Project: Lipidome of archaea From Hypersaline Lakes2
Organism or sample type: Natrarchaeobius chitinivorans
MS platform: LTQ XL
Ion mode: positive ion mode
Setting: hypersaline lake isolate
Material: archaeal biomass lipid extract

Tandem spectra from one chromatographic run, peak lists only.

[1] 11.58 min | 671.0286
#1 [498.9310,100]
#2 [412.6841,71]
#3 [585.1536,58]
#4 [584.5287,54]
#5 [240.9684,35]
#6 [309.2209,17]
#7 [327.0337,17]
#8 [411.4830,9]
#9 [653.2773,5]

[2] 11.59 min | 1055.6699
#1 [969.5490,100]
#2 [797.4605,98]
#3 [711.4321,88]
#4 [883.4570,78]
#5 [625.3760,74]
#6 [970.4896,55]
#7 [1035.2886,53]
#8 [672.4139,45]
#9 [539.4052,42]
#10 [759.1714,42]
#11 [845.0122,38]
#12 [499.9344,38]
#13 [712.4681,36]
#14 [587.0600,36]
#15 [586.1238,35]
#16 [498.8819,32]
#17 [798.4713,32]
#18 [500.9100,31]

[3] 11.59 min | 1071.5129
#1 [985.4771,100]
#2 [727.4214,92]
#3 [899.4194,90]
#4 [641.3705,89]
#5 [813.3522,86]
#6 [986.4174,61]
#7 [1068.7208,59]
#8 [555.2708,48]
#9 [1069.6086,46]
#10 [728.4522,45]
#11 [900.4065,41]
#12 [814.4482,34]
#13 [987.5842,29]
#14 [642.3050,20]
#15 [901.4229,20]
#16 [815.4127,18]
#17 [643.4348,15]
#18 [729.3870,12]

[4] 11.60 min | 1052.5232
#1 [584.9581,100]
#2 [670.9097,93]
#3 [757.0405,82]
#4 [498.9671,81]
#5 [327.0286,70]
#6 [412.9653,59]
#7 [603.2976,53]
#8 [517.1602,52]
#9 [689.1922,47]
#10 [843.0920,46]
#11 [431.1832,41]
#12 [1033.3298,38]
#13 [671.9840,31]
#14 [345.2388,29]
#15 [241.0735,28]
#16 [775.1592,26]
#17 [586.0119,25]
#18 [758.1457,22]

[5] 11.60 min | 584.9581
#1 [413.0017,100]
#2 [327.1880,64]
#3 [499.4567,44]
#4 [155.1852,37]
#5 [498.6587,30]
#6 [449.4841,17]
#7 [496.4240,7]

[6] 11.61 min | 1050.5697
#1 [584.9485,100]
#2 [671.0449,89]
#3 [756.9625,80]
#4 [326.9095,77]
#5 [499.0669,70]
#6 [412.9098,63]
#7 [603.1494,56]
#8 [517.1905,55]
#9 [431.2199,44]
#10 [842.9002,44]
#11 [240.8790,40]
#12 [689.1866,38]
#13 [345.2172,28]
#14 [928.9672,26]
#15 [775.2436,25]
#16 [586.0152,25]
#17 [672.0982,23]
#18 [1033.1028,21]

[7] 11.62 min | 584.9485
#1 [498.6897,100]
#2 [327.1723,36]
#3 [240.9004,23]
#4 [411.5047,18]
#5 [499.4072,11]
#6 [309.2105,10]
#7 [413.4711,10]
#8 [259.1960,5]

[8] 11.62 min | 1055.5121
#1 [969.6024,100]
#2 [711.3930,77]
#3 [625.3289,77]
#4 [1035.1415,73]
#5 [797.4898,68]
#6 [758.9627,55]
#7 [883.4647,55]
#8 [585.9805,53]
#9 [673.1146,52]
#10 [672.1738,48]
#11 [845.0343,40]
#12 [500.0326,39]
#13 [586.9659,38]
#14 [757.9164,38]
#15 [970.6667,37]
#16 [539.4085,36]
#17 [327.0843,33]
#18 [712.4269,32]

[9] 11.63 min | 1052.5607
#1 [671.1711,100]
#2 [585.0000,87]
#3 [498.8566,83]
#4 [757.2867,77]
#5 [412.9286,71]
#6 [327.0754,67]
#7 [603.2473,65]
#8 [517.2367,63]
#9 [1033.3132,51]
#10 [843.0241,46]
#11 [689.2161,45]
#12 [431.1262,44]
#13 [240.9823,41]
#14 [586.0474,33]
#15 [929.0623,33]
#16 [345.1791,32]
#17 [672.0577,27]
#18 [756.5053,26]

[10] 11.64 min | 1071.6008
#1 [985.4484,100]
#2 [727.4431,88]
#3 [813.4643,85]
#4 [641.3415,78]
#5 [899.4717,78]
#6 [986.5083,54]
#7 [814.5204,38]
#8 [1068.6984,37]
#9 [900.4725,36]
#10 [728.4697,35]
#11 [555.2983,34]
#12 [642.3826,32]
#13 [987.5412,27]
#14 [1069.6691,19]
#15 [815.5118,14]
#16 [643.4251,13]
#17 [901.5689,12]
#18 [729.4532,12]

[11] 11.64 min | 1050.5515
#1 [670.9506,100]
#2 [585.0010,89]
#3 [498.9905,81]
#4 [326.9533,77]
#5 [412.8797,71]
#6 [757.0592,68]
#7 [603.2650,55]
#8 [517.0872,54]
#9 [843.1408,50]
#10 [689.2657,40]
#11 [431.1453,39]
#12 [240.8671,37]
#13 [345.2040,33]
#14 [928.9702,31]
#15 [672.1278,27]
#16 [775.2189,26]
#17 [1033.2633,25]
#18 [584.3415,24]

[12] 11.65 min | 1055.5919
#1 [969.5530,100]
#2 [711.3531,74]
#3 [797.4073,68]
#4 [1035.1885,64]
#5 [625.4113,64]
#6 [883.5906,61]
#7 [673.0231,60]
#8 [585.9695,54]
#9 [759.0051,48]
#10 [970.6216,46]
#11 [671.9794,41]
#12 [587.0239,41]
#13 [327.1465,40]
#14 [931.0005,39]
#15 [712.4065,36]
#16 [798.4390,35]
#17 [884.5488,33]
#18 [539.3450,30]

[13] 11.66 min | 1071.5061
#1 [985.4644,100]
#2 [727.3491,81]
#3 [899.5667,80]
#4 [641.2895,76]
#5 [813.4814,69]
#6 [986.4849,57]
#7 [814.5162,41]
#8 [1068.7634,36]
#9 [555.3113,35]
#10 [900.5630,34]
#11 [728.4144,33]
#12 [406.3735,32]
#13 [642.4130,29]
#14 [1069.6472,21]
#15 [901.5650,19]
#16 [556.3538,15]
#17 [987.5850,15]
#18 [815.4084,12]

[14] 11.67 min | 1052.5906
#1 [584.8574,100]
#2 [498.8161,95]
#3 [670.9655,79]
#4 [327.0633,68]
#5 [757.1335,68]
#6 [412.9080,60]
#7 [603.3120,56]
#8 [517.1901,53]
#9 [1033.1616,45]
#10 [240.9764,42]
#11 [689.2363,42]
#12 [843.0665,42]
#13 [431.1706,37]
#14 [672.0794,36]
#15 [345.1498,29]
#16 [585.9084,27]
#17 [929.0695,24]
#18 [500.0034,20]

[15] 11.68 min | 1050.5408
#1 [671.0972,100]
#2 [585.0075,91]
#3 [498.9792,75]
#4 [412.7621,74]
#5 [327.0357,68]
#6 [603.1820,59]
#7 [842.9431,48]
#8 [757.2269,46]
#9 [517.1348,42]
#10 [240.9321,38]
#11 [431.2111,37]
#12 [689.2005,30]
#13 [345.1557,30]
#14 [756.6072,29]
#15 [672.1702,23]
#16 [775.3263,23]
#17 [586.0386,22]
#18 [929.0950,20]

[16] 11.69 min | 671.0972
#1 [584.9891,100]
#2 [498.7901,44]
#3 [327.1917,41]
#4 [240.8536,12]
#5 [602.8239,11]
#6 [495.0158,11]
#7 [413.3847,10]
#8 [155.1916,6]
#9 [363.1357,6]
#10 [457.3050,5]
#11 [584.3197,5]
#12 [585.6928,4]

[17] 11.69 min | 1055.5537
#1 [969.5239,100]
#2 [797.4826,97]
#3 [711.5004,86]
#4 [625.3790,80]
#5 [883.4944,75]
#6 [1035.2122,71]
#7 [585.8911,64]
#8 [672.9737,64]
#9 [759.1887,53]
#10 [970.5637,53]
#11 [586.9798,49]
#12 [758.2718,48]
#13 [672.0082,48]
#14 [326.9465,40]
#15 [539.3108,39]
#16 [499.9536,39]
#17 [845.2416,36]
#18 [884.5421,36]

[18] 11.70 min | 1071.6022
#1 [985.4282,100]
#2 [727.4062,98]
#3 [641.3867,83]
#4 [813.4171,80]
#5 [899.4341,78]
#6 [986.4744,54]
#7 [728.4525,39]
#8 [406.4103,37]
#9 [900.4326,35]
#10 [814.4952,34]
#11 [555.2972,32]
#12 [987.4695,30]
#13 [1068.6583,25]
#14 [642.3906,23]
#15 [815.5668,17]
#16 [1069.7990,16]
#17 [901.4163,16]
#18 [556.3432,13]

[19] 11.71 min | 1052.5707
#1 [671.0764,100]
#2 [584.9449,100]
#3 [498.9395,99]
#4 [326.9193,92]
#5 [757.0866,83]
#6 [412.9262,71]
#7 [843.0576,70]
#8 [1033.2424,57]
#9 [603.3066,55]
#10 [517.2440,51]
#11 [689.1966,48]
#12 [431.1905,46]
#13 [240.9469,39]
#14 [929.1019,34]
#15 [586.0186,31]
#16 [672.0613,30]
#17 [775.2148,28]
#18 [345.0984,27]

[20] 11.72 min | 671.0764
#1 [498.8913,100]
#2 [585.0272,59]
#3 [584.3423,25]
#4 [326.9939,13]
#5 [326.3098,8]
#6 [413.3442,7]
#7 [517.1945,4]

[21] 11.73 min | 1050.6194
#1 [671.0214,100]
#2 [498.8937,71]
#3 [585.0456,62]
#4 [412.9094,59]
#5 [326.9922,57]
#6 [603.3070,48]
#7 [757.2028,42]
#8 [689.1968,37]
#9 [517.1358,35]
#10 [431.1920,34]
#11 [843.0334,32]
#12 [240.9997,29]
#13 [345.1269,25]
#14 [756.5601,22]
#15 [1033.1405,18]
#16 [775.2181,16]
#17 [585.9446,15]
#18 [672.1281,15]

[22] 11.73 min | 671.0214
#1 [584.9921,100]
#2 [498.3997,48]
#3 [412.6910,23]
#4 [241.0433,19]
#5 [326.1711,10]
#6 [499.2176,7]
#7 [155.1057,6]
#8 [327.2844,6]
#9 [413.3750,5]
#10 [583.9174,5]

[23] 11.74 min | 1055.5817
#1 [969.5645,100]
#2 [711.3290,83]
#3 [797.4079,82]
#4 [883.6223,77]
#5 [625.3049,73]
#6 [1035.3069,64]
#7 [673.0029,53]
#8 [499.9971,51]
#9 [539.3298,51]
#10 [970.5340,50]
#11 [759.0151,50]
#12 [327.0468,46]
#13 [671.9273,42]
#14 [498.9633,40]
#15 [586.0229,40]
#16 [587.0515,38]
#17 [845.0020,37]
#18 [798.4482,36]

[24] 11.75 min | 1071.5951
#1 [727.3718,100]
#2 [985.5689,92]
#3 [813.3303,78]
#4 [899.5671,76]
#5 [641.3096,70]
#6 [986.5196,45]
#7 [814.3807,41]
#8 [728.4310,38]
#9 [900.5263,36]
#10 [555.3028,32]
#11 [406.4653,32]
#12 [642.3694,27]
#13 [987.4693,21]
#14 [1068.7827,17]
#15 [729.3694,11]
#16 [815.4479,11]
#17 [469.3199,10]
#18 [556.2804,10]

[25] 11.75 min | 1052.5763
#1 [584.9236,100]
#2 [670.9372,98]
#3 [498.9470,81]
#4 [327.0623,70]
#5 [412.9945,68]
#6 [756.9660,66]
#7 [603.1915,60]
#8 [517.1239,53]
#9 [431.2254,44]
#10 [1033.1888,43]
#11 [843.2432,39]
#12 [689.1794,36]
#13 [240.9736,32]
#14 [672.0416,32]
#15 [345.1893,30]
#16 [757.9995,29]
#17 [586.0285,27]
#18 [775.2553,23]

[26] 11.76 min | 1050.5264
#1 [498.9607,100]
#2 [671.0023,91]
#3 [585.0164,90]
#4 [326.9871,88]
#5 [757.0580,76]
#6 [603.2026,69]
#7 [413.0370,61]
#8 [517.1475,54]
#9 [240.9998,49]
#10 [843.0996,49]
#11 [689.2271,44]
#12 [431.2182,43]
#13 [345.2327,43]
#14 [584.3818,38]
#15 [672.0556,34]
#16 [412.4025,31]
#17 [929.1672,30]
#18 [1033.2787,27]

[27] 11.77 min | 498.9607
#1 [413.0237,100]
#2 [326.7866,62]
#3 [241.1398,47]
#4 [409.4197,10]
#5 [156.1565,4]

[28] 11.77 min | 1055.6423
#1 [969.4878,100]
#2 [711.4554,84]
#3 [797.5060,78]
#4 [883.4705,65]
#5 [625.3494,61]
#6 [1035.2314,54]
#7 [970.5379,52]
#8 [798.4718,39]
#9 [759.1530,38]
#10 [672.0999,36]
#11 [884.6130,36]
#12 [586.9321,36]
#13 [539.3143,35]
#14 [673.0302,34]
#15 [585.9772,31]
#16 [327.0103,31]
#17 [499.9426,31]
#18 [498.9352,29]

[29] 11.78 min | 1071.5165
#1 [985.5173,100]
#2 [813.3745,78]
#3 [641.4258,67]
#4 [727.3475,66]
#5 [899.4929,63]
#6 [986.4893,44]
#7 [406.3720,41]
#8 [900.4109,35]
#9 [555.3183,34]
#10 [814.4278,31]
#11 [728.4105,28]
#12 [642.4736,22]
#13 [901.5269,19]
#14 [987.5804,18]
#15 [1068.7651,13]
#16 [469.4349,11]
#17 [815.5322,10]
#18 [729.4799,9]

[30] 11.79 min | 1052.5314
#1 [670.9946,100]
#2 [585.0221,94]
#3 [498.9594,94]
#4 [412.8979,77]
#5 [326.9850,70]
#6 [603.1457,58]
#7 [757.1855,55]
#8 [517.1672,47]
#9 [843.2112,47]
#10 [1033.2823,47]
#11 [431.1558,42]
#12 [240.8857,41]
#13 [689.3079,39]
#14 [586.0072,34]
#15 [672.1674,33]
#16 [345.2504,29]
#17 [928.9556,29]
#18 [756.5184,28]

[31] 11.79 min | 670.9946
#1 [499.0119,100]
#2 [412.8429,44]
#3 [327.2025,23]
#4 [585.2648,23]
#5 [584.4914,18]
#6 [155.1746,13]
#7 [603.1936,12]
#8 [241.1021,6]
#9 [240.0930,5]

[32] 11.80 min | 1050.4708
#1 [499.0277,100]
#2 [585.0202,90]
#3 [671.0474,79]
#4 [757.0275,76]
#5 [326.8810,75]
#6 [412.8300,65]
#7 [517.2255,55]
#8 [603.2087,49]
#9 [689.1775,42]
#10 [431.2667,39]
#11 [241.0350,36]
#12 [345.2346,34]
#13 [843.2305,32]
#14 [672.2050,28]
#15 [1033.1779,26]
#16 [758.1840,25]
#17 [929.0916,21]
#18 [775.1750,20]

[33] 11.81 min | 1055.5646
#1 [969.4794,100]
#2 [711.4515,86]
#3 [797.4747,86]
#4 [883.3986,84]
#5 [625.3945,83]
#6 [1035.2927,59]
#7 [970.4700,57]
#8 [759.0065,56]
#9 [499.9363,53]
#10 [672.2221,53]
#11 [673.0964,48]
#12 [844.9301,47]
#13 [586.9272,45]
#14 [884.4309,44]
#15 [539.3409,39]
#16 [326.9327,38]
#17 [798.4799,37]
#18 [586.0533,35]

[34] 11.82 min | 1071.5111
#1 [727.4185,100]
#2 [985.4670,100]
#3 [813.3950,86]
#4 [899.5357,75]
#5 [641.2516,65]
#6 [986.5530,46]
#7 [555.2313,37]
#8 [900.5569,36]
#9 [814.4925,35]
#10 [728.4991,34]
#11 [642.3931,29]
#12 [987.5449,25]
#13 [1069.8440,19]
#14 [1068.6605,18]
#15 [469.3033,14]
#16 [901.5527,13]
#17 [407.4833,12]
#18 [815.4472,11]

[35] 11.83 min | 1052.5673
#1 [671.1282,100]
#2 [498.9842,93]
#3 [326.8607,86]
#4 [585.0257,79]
#5 [757.0942,77]
#6 [412.8183,71]
#7 [517.2190,63]
#8 [603.2196,58]
#9 [1033.2516,50]
#10 [842.9863,49]
#11 [431.2099,45]
#12 [240.9265,42]
#13 [689.1187,38]
#14 [345.1013,35]
#15 [672.0447,34]
#16 [929.0107,29]
#17 [758.1160,27]
#18 [585.9954,25]

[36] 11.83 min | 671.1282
#1 [498.7574,100]
#2 [584.4277,65]
#3 [585.1774,55]
#4 [326.9383,30]
#5 [240.7962,14]
#6 [412.4521,13]
#7 [413.1660,9]
#8 [431.3383,6]

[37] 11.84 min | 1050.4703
#1 [671.0363,100]
#2 [584.9376,96]
#3 [498.9261,94]
#4 [327.0308,66]
#5 [413.0507,60]
#6 [757.0679,56]
#7 [517.1506,48]
#8 [431.2651,45]
#9 [689.2513,45]
#10 [603.2571,44]
#11 [843.0443,40]
#12 [240.9899,34]
#13 [1033.2185,30]
#14 [345.1670,29]
#15 [775.3112,25]
#16 [928.9416,23]
#17 [586.1169,21]
#18 [757.9958,18]

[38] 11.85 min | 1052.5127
#1 [670.9935,100]
#2 [585.0228,95]
#3 [499.0414,95]
#4 [327.0571,72]
#5 [412.9848,68]
#6 [757.0853,67]
#7 [603.2100,61]
#8 [842.9568,61]
#9 [517.2166,60]
#10 [689.1811,50]
#11 [240.8885,47]
#12 [1033.1150,41]
#13 [431.1939,41]
#14 [345.2069,37]
#15 [672.0910,35]
#16 [758.0006,30]
#17 [326.3714,28]
#18 [586.0856,28]

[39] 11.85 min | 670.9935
#1 [584.3842,100]
#2 [585.1028,78]
#3 [413.0434,58]
#4 [241.0414,33]
#5 [326.9294,23]
#6 [499.3831,12]
#7 [603.6266,10]
#8 [581.2529,7]

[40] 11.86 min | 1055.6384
#1 [969.4691,100]
#2 [797.4822,93]
#3 [711.4574,86]
#4 [625.3970,83]
#5 [883.4055,76]
#6 [1035.2054,63]
#7 [499.8971,55]
#8 [672.0687,54]
#9 [970.5119,52]
#10 [326.8480,51]
#11 [759.1426,49]
#12 [673.1124,43]
#13 [586.1369,41]
#14 [845.0523,41]
#15 [798.4803,41]
#16 [758.2375,39]
#17 [884.5081,36]
#18 [712.4672,36]

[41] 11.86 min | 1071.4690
#1 [985.4841,100]
#2 [727.3400,85]
#3 [813.4068,84]
#4 [641.3151,83]
#5 [899.4758,73]
#6 [406.4509,71]
#7 [986.5466,48]
#8 [814.3367,43]
#9 [555.2614,38]
#10 [642.4205,33]
#11 [728.3001,31]
#12 [900.5064,29]
#13 [1068.6921,22]
#14 [1069.7471,17]
#15 [901.5471,17]
#16 [729.2943,16]
#17 [815.4567,15]
#18 [407.4947,13]

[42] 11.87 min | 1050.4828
#1 [584.9437,100]
#2 [671.0582,99]
#3 [326.9023,91]
#4 [498.8754,90]
#5 [757.0968,83]
#6 [517.2793,58]
#7 [603.3011,56]
#8 [412.9592,50]
#9 [843.0136,49]
#10 [689.1910,41]
#11 [431.1437,41]
#12 [345.1664,36]
#13 [240.9938,30]
#14 [775.2338,25]
#15 [929.0402,25]
#16 [412.2195,22]
#17 [672.0317,22]
#18 [585.9651,20]

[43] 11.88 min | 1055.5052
#1 [969.5606,100]
#2 [797.4976,80]
#3 [711.3907,76]
#4 [1035.2621,75]
#5 [883.5200,72]
#6 [625.3134,68]
#7 [759.0128,66]
#8 [673.0184,65]
#9 [970.6663,56]
#10 [672.0405,56]
#11 [326.9553,55]
#12 [587.0720,52]
#13 [498.9924,48]
#14 [499.9997,47]
#15 [412.8442,47]
#16 [586.0593,46]
#17 [501.0504,45]
#18 [845.0740,43]

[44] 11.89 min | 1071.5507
#1 [985.4410,100]
#2 [406.3701,90]
#3 [727.4316,82]
#4 [813.4153,81]
#5 [899.3906,62]
#6 [641.3299,60]
#7 [555.4299,40]
#8 [986.4194,33]
#9 [728.4512,31]
#10 [814.4219,24]
#11 [900.3958,22]
#12 [987.4113,19]
#13 [642.3231,19]
#14 [407.4783,19]
#15 [1068.6718,17]
#16 [815.5627,14]
#17 [729.5009,12]
#18 [1051.1970,10]

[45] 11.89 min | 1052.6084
#1 [584.9803,100]
#2 [498.9233,90]
#3 [671.0389,84]
#4 [757.0075,78]
#5 [327.0023,70]
#6 [413.0419,55]
#7 [517.1458,52]
#8 [603.1835,51]
#9 [843.0107,50]
#10 [431.1382,48]
#11 [689.2424,40]
#12 [240.8742,39]
#13 [1033.3096,35]
#14 [345.1276,31]
#15 [929.2132,30]
#16 [758.0312,27]
#17 [586.0256,25]
#18 [672.0645,23]

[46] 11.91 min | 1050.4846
#1 [670.9385,100]
#2 [584.9641,96]
#3 [498.7786,88]
#4 [326.8785,75]
#5 [757.1250,67]
#6 [412.8606,66]
#7 [603.2268,54]
#8 [517.2033,53]
#9 [431.2024,41]
#10 [843.0186,35]
#11 [689.2194,34]
#12 [241.0919,27]
#13 [1033.2640,27]
#14 [345.1886,25]
#15 [775.2056,24]
#16 [672.0157,21]
#17 [499.9286,19]
#18 [585.9296,18]

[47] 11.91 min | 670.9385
#1 [498.8653,100]
#2 [585.0480,69]
#3 [413.0755,47]
#4 [584.1329,23]

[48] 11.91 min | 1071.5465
#1 [406.4566,100]
#2 [899.4648,84]
#3 [985.4620,76]
#4 [727.4456,71]
#5 [641.4476,62]
#6 [813.3787,60]
#7 [986.4958,60]
#8 [900.4962,37]
#9 [555.2864,36]
#10 [814.4927,35]
#11 [642.3754,33]
#12 [728.4363,32]
#13 [1068.8378,26]
#14 [1069.8661,23]
#15 [407.4421,22]
#16 [901.5596,19]
#17 [987.4468,17]
#18 [1051.5325,13]

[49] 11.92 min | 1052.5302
#1 [670.9695,100]
#2 [498.9501,87]
#3 [585.0912,76]
#4 [412.7867,63]
#5 [757.0666,61]
#6 [326.9432,54]
#7 [603.1981,54]
#8 [517.2675,49]
#9 [1033.3453,47]
#10 [843.0364,46]
#11 [689.1693,44]
#12 [431.2275,35]
#13 [240.9363,35]
#14 [928.9747,26]
#15 [672.1038,25]
#16 [758.0751,24]
#17 [584.3308,24]
#18 [775.1445,23]

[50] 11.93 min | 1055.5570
#1 [711.3882,100]
#2 [969.5974,94]
#3 [1035.2969,89]
#4 [797.4951,86]
#5 [625.3544,83]
#6 [758.9611,82]
#7 [586.0112,81]
#8 [672.1585,66]
#9 [883.4888,64]
#10 [673.1739,62]
#11 [498.9589,62]
#12 [326.9864,56]
#13 [970.6224,51]
#14 [587.0223,50]
#15 [500.7446,48]
#16 [845.0539,47]
#17 [884.5510,42]
#18 [691.3077,41]

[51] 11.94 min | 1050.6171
#1 [671.0231,100]
#2 [756.9111,99]
#3 [585.0966,96]
#4 [326.9068,90]
#5 [499.0182,90]
#6 [412.9446,70]
#7 [517.2260,65]
#8 [603.1495,58]
#9 [431.1962,46]
#10 [689.1312,43]
#11 [842.6932,36]
#12 [240.9838,33]
#13 [345.1655,33]
#14 [584.2975,32]
#15 [1033.1791,29]
#16 [775.2870,27]
#17 [672.1534,26]
#18 [498.2762,25]

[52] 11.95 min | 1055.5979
#1 [969.5728,100]
#2 [625.3732,78]
#3 [797.3985,76]
#4 [711.3635,70]
#5 [883.5447,69]
#6 [1035.3107,68]
#7 [970.5459,48]
#8 [673.0584,46]
#9 [759.1136,44]
#10 [499.0573,40]
#11 [712.4184,37]
#12 [671.9940,36]
#13 [587.0298,35]
#14 [844.9667,35]
#15 [539.4516,34]
#16 [586.0980,34]
#17 [584.9722,33]
#18 [884.5608,33]

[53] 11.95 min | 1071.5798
#1 [406.4334,100]
#2 [899.4506,74]
#3 [985.4524,72]
#4 [813.3771,65]
#5 [727.3642,62]
#6 [641.3671,51]
#7 [555.2978,47]
#8 [986.5203,37]
#9 [900.4179,32]
#10 [814.5634,31]
#11 [728.4815,30]
#12 [1068.6447,26]
#13 [407.4702,21]
#14 [1069.8303,20]
#15 [1051.8398,19]
#16 [987.5086,19]
#17 [729.4337,16]
#18 [642.4708,12]

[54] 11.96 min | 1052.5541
#1 [671.0007,100]
#2 [498.9178,98]
#3 [585.1151,89]
#4 [326.9218,80]
#5 [756.9143,79]
#6 [412.8507,71]
#7 [517.1909,54]
#8 [603.1917,51]
#9 [431.2410,48]
#10 [689.1273,46]
#11 [1033.2928,45]
#12 [672.0786,36]
#13 [241.0116,35]
#14 [345.2202,33]
#15 [758.0430,32]
#16 [843.1459,30]
#17 [928.9870,27]
#18 [775.1596,26]

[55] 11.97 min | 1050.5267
#1 [498.8364,100]
#2 [585.0630,93]
#3 [756.9706,77]
#4 [671.1702,69]
#5 [327.0483,67]
#6 [412.9056,64]
#7 [603.2663,54]
#8 [517.1733,48]
#9 [240.9478,47]
#10 [689.2434,40]
#11 [670.5402,40]
#12 [431.1516,40]
#13 [843.1368,39]
#14 [345.1042,32]
#15 [1033.2070,31]
#16 [929.0195,27]
#17 [775.1974,24]
#18 [758.1628,23]

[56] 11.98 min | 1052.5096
#1 [670.9136,100]
#2 [584.9708,78]
#3 [498.9820,78]
#4 [757.1588,67]
#5 [327.0870,56]
#6 [603.2308,53]
#7 [413.0410,50]
#8 [517.2239,47]
#9 [843.1965,38]
#10 [431.1560,37]
#11 [689.2705,34]
#12 [1033.3262,32]
#13 [345.2146,29]
#14 [240.9601,28]
#15 [586.0385,24]
#16 [775.3063,23]
#17 [672.0096,22]
#18 [758.1060,19]

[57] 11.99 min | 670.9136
#1 [585.1793,100]
#2 [499.0781,57]
#3 [240.9638,42]
#4 [326.9637,38]
#5 [498.1968,36]
#6 [413.3144,23]
#7 [584.5692,22]
#8 [412.4240,14]
#9 [326.3201,13]
#10 [371.1502,9]
#11 [517.2100,9]
#12 [431.4312,4]

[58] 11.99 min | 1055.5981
#1 [969.4995,100]
#2 [711.3562,88]
#3 [797.4651,82]
#4 [883.5327,70]
#5 [970.6367,50]
#6 [625.3040,47]
#7 [586.0427,37]
#8 [539.3510,36]
#9 [798.4446,36]
#10 [884.6232,31]
#11 [1036.3867,30]
#12 [413.0768,30]
#13 [845.2322,28]
#14 [712.4514,27]
#15 [500.9919,26]
#16 [673.1087,26]
#17 [674.1371,26]
#18 [671.9255,25]

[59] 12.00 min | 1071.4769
#1 [406.4045,100]
#2 [985.5800,69]
#3 [727.3352,54]
#4 [813.4332,48]
#5 [641.4416,44]
#6 [899.4012,34]
#7 [407.3907,33]
#8 [986.6992,27]
#9 [1068.7334,26]
#10 [814.4235,22]
#11 [555.4437,21]
#12 [900.4963,20]
#13 [1069.5959,17]
#14 [728.3589,17]
#15 [1051.6489,12]
#16 [642.3984,12]
#17 [1050.9547,12]
#18 [1052.8333,10]

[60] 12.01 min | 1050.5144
#1 [584.8798,100]
#2 [670.9232,86]
#3 [498.9790,85]
#4 [327.0579,62]
#5 [603.1891,54]
#6 [412.9689,52]
#7 [517.1198,51]
#8 [757.1751,43]
#9 [431.2018,42]
#10 [843.1618,38]
#11 [689.2573,37]
#12 [756.5377,36]
#13 [345.1737,32]
#14 [240.9357,32]
#15 [586.0163,26]
#16 [1033.3429,25]
#17 [928.8145,24]
#18 [775.3224,21]

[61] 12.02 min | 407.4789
#1 [360.3958,100]

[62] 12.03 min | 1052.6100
#1 [671.0692,100]
#2 [326.8579,96]
#3 [585.1148,93]
#4 [499.0366,93]
#5 [412.8912,73]
#6 [756.9813,69]
#7 [517.2573,67]
#8 [603.2324,61]
#9 [431.2075,50]
#10 [689.1832,46]
#11 [843.0405,46]
#12 [1033.2209,43]
#13 [240.9136,43]
#14 [584.4573,35]
#15 [758.0140,34]
#16 [672.0634,34]
#17 [345.2197,31]
#18 [775.1674,29]

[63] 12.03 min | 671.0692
#1 [584.8908,100]
#2 [498.7069,91]
#3 [326.8112,35]
#4 [413.0685,22]
#5 [584.0777,19]
#6 [241.0920,8]
#7 [603.4268,8]

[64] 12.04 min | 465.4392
#1 [283.1938,100]
#2 [177.1232,34]
#3 [133.0922,28]
#4 [271.2701,25]
#5 [315.2863,18]
#6 [377.4107,11]
#7 [284.2206,11]
#8 [265.2506,10]
#9 [221.1974,7]
#10 [183.1231,5]
#11 [272.2741,5]

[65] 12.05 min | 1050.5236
#1 [498.8933,100]
#2 [326.8623,93]
#3 [671.0753,84]
#4 [585.0130,82]
#5 [756.9825,67]
#6 [412.8519,67]
#7 [517.2498,56]
#8 [603.1813,53]
#9 [842.9733,44]
#10 [689.1257,40]
#11 [431.1864,39]
#12 [240.8744,35]
#13 [345.1898,28]
#14 [672.1041,28]
#15 [758.1575,25]
#16 [1033.2269,23]
#17 [929.0894,20]
#18 [775.1331,19]

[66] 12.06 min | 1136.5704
#1 [498.8458,100]
#2 [585.0048,88]
#3 [671.0775,78]
#4 [757.0284,70]
#5 [412.9609,69]
#6 [751.6601,62]
#7 [327.0544,60]
#8 [603.2836,45]
#9 [517.2606,42]
#10 [843.0851,39]
#11 [689.2448,37]
#12 [431.2666,37]
#13 [752.7321,26]
#14 [775.2669,26]
#15 [345.1251,23]
#16 [670.3629,23]
#17 [241.1188,21]
#18 [672.0953,21]

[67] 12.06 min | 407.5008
#1 [360.3987,100]
#2 [361.4445,24]

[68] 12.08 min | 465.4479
#1 [283.2206,100]
#2 [271.2405,38]
#3 [177.1923,34]
#4 [315.1853,21]
#5 [284.2949,13]
#6 [421.4761,11]
#7 [377.3788,11]
#8 [265.2910,8]
#9 [221.1463,8]
#10 [183.1379,5]

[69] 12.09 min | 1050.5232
#1 [585.1227,100]
#2 [671.0482,95]
#3 [498.9454,87]
#4 [757.0633,82]
#5 [326.9171,79]
#6 [412.8068,67]
#7 [517.2524,65]
#8 [603.2448,56]
#9 [431.2485,42]
#10 [241.0624,39]
#11 [689.2304,39]
#12 [843.0695,39]
#13 [345.3153,32]
#14 [775.1982,31]
#15 [929.1409,27]
#16 [672.1024,23]
#17 [1033.4254,21]
#18 [584.3392,19]

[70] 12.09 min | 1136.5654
#1 [670.9855,100]
#2 [584.8999,79]
#3 [757.0326,70]
#4 [499.0396,58]
#5 [413.0270,54]
#6 [326.9514,54]
#7 [603.1844,44]
#8 [843.1148,34]
#9 [517.1545,33]
#10 [689.1994,27]
#11 [431.2095,27]
#12 [751.6138,25]
#13 [345.2434,24]
#14 [586.0732,23]
#15 [928.8082,21]
#16 [241.0188,21]
#17 [672.1229,19]
#18 [757.9764,17]

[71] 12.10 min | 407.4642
#1 [360.4055,100]
#2 [361.4153,22]

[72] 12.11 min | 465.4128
#1 [283.1684,100]
#2 [271.1599,36]
#3 [177.1274,33]
#4 [315.2899,22]
#5 [284.2294,12]
#6 [377.3614,11]
#7 [265.2199,9]
#8 [221.0763,8]
#9 [272.2689,5]
#10 [183.1494,5]

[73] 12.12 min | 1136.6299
#1 [498.8094,100]
#2 [671.0076,87]
#3 [585.0650,82]
#4 [757.0786,69]
#5 [326.9609,59]
#6 [842.9851,57]
#7 [603.2387,49]
#8 [412.9215,48]
#9 [431.2239,38]
#10 [689.3198,38]
#11 [345.1921,33]
#12 [240.9152,24]
#13 [775.2297,24]
#14 [584.4052,24]
#15 [517.1757,23]
#16 [670.3958,23]
#17 [672.1025,22]
#18 [757.9995,21]

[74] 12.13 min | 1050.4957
#1 [671.1407,100]
#2 [498.9411,88]
#3 [584.9705,78]
#4 [327.0547,56]
#5 [412.8195,53]
#6 [603.2868,52]
#7 [757.2194,51]
#8 [843.0302,46]
#9 [431.1942,44]
#10 [517.2355,42]
#11 [240.9764,36]
#12 [689.1988,34]
#13 [928.8189,27]
#14 [1033.2474,23]
#15 [345.1070,23]
#16 [756.4969,22]
#17 [586.0399,21]
#18 [498.2759,19]
